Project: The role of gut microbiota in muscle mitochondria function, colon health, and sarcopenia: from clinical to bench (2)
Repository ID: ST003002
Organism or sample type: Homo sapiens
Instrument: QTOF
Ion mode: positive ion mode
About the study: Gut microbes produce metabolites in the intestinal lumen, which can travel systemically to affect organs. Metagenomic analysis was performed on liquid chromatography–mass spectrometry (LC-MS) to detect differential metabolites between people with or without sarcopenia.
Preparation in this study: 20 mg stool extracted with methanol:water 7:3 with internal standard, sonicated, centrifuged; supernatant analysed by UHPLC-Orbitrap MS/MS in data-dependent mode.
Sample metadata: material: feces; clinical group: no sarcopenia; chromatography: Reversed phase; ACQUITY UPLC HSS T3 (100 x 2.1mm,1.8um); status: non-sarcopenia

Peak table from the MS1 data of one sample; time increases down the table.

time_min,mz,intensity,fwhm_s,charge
1.14,233.149,5.6e2,3,-
1.14,352.161,5.5e2,7,-
1.14,289.140,5.2e2,2,-
1.14,261.095,5.1e2,3,-
1.14,221.100,4.9e2,3,-
1.14,198.112,4.9e2,13,-
1.14,267.135,4.7e2,13,-
1.14,194.081,4.5e2,14,-
1.14,97.029,4.5e2,3,-
1.14,228.124,4.4e2,10,-
1.14,120.012,4.3e2,2,-
1.14,119.035,3.9e2,2,-
1.14,91.055,3.9e2,2,-
1.14,273.145,3.6e2,2,-
1.14,185.128,3.1e2,4,-
1.14,251.103,3.0e2,4,-
1.15,258.180,7.8e2,4,-
1.15,116.053,7.4e2,2,-
1.15,169.098,5.7e2,6,-
1.15,139.050,5.7e2,6,-
1.15,203.090,5.5e2,3,-
1.15,418.192,4.5e2,3,-
1.15,86.061,4.1e2,7,-
1.15,238.144,3.9e2,3,-
1.15,153.067,3.8e2,3,-
1.15,275.123,3.7e2,3,-
1.15,246.111,3.0e2,3,-
1.15,209.101,3.0e2,2,-
1.15,209.964,8.2e2,14,-
1.15,148.061,5.8e2,5,-
1.15,186.123,5.5e2,4,-
1.15,178.986,4.4e2,20,-
1.15,205.022,4.1e2,3,-
1.15,215.103,4.0e2,3,-
1.15,247.130,4.0e2,5,-
1.16,315.176,9.4e2,4,-
1.16,120.081,9.0e2,8,-
1.16,354.047,7.7e2,5,-
1.16,237.087,7.3e2,4,-
1.16,229.119,5.0e2,6,-
1.17,121.088,6.4e2,5,-
1.17,81.033,4.0e2,3,-
1.17,207.114,3.9e2,10,-
1.17,248.129,3.0e2,2,-
1.18,174.124,1.0e3,8,-
1.18,167.056,9.6e2,3,-
1.18,77.039,9.1e2,4,-
1.18,200.102,5.7e2,5,-
1.18,172.134,5.4e2,5,-
1.18,352.027,4.7e2,2,-
1.18,84.045,4.4e2,13,-
1.18,200.128,4.4e2,5,-
1.18,167.121,4.2e2,10,-
1.18,205.048,3.3e2,5,-
1.18,269.111,3.0e2,2,-
1.18,232.135,3.0e2,3,-
1.19,237.124,1.1e3,4,-
1.19,69.070,9.9e2,6,-
1.19,374.066,9.1e2,2,-
1.19,224.092,9.0e2,11,-
1.19,243.071,7.8e2,4,-
1.19,199.028,6.6e2,4,-
1.19,161.081,5.9e2,3,-
1.19,272.123,4.7e2,4,-
1.19,216.123,4.3e2,8,-
1.19,321.079,4.3e2,4,-
1.19,296.099,4.0e2,5,-
1.19,277.041,3.9e2,2,-
1.20,226.116,1.1e3,3,-
1.20,103.123,8.6e2,7,-
1.20,183.113,7.3e2,5,-
1.20,198.160,7.1e2,4,-
1.20,268.118,6.4e2,9,-
1.20,144.102,6.3e2,7,-
1.20,92.050,4.8e2,12,-
1.20,111.044,3.9e2,7,-
1.20,278.148,3.5e2,4,-
1.20,81.070,3.3e2,4,-
1.20,168.065,1.0e3,5,-
1.20,151.123,7.3e2,8,-
1.20,268.093,6.2e2,3,-
1.20,218.139,4.5e2,6,-
1.20,181.133,4.1e2,8,-
1.20,230.071,4.0e2,4,-
1.20,218.117,3.6e2,8,-
1.20,245.152,3.0e2,4,-
1.21,87.044,7.7e2,10,-
1.21,202.143,6.2e2,7,-
1.21,308.170,5.5e2,5,-
1.22,187.155,7.0e2,4,-
1.23,134.097,8.5e2,8,-
1.23,221.094,5.4e2,7,-
1.23,252.086,2.6e2,3,-
1.24,239.022,9.7e2,4,-
1.24,163.123,5.9e2,8,-
1.24,113.994,4.4e2,2,-
1.25,235.992,1.1e3,4,-
1.25,202.033,5.9e2,3,-
1.25,234.112,4.3e2,12,-
1.25,186.054,4.2e2,3,-
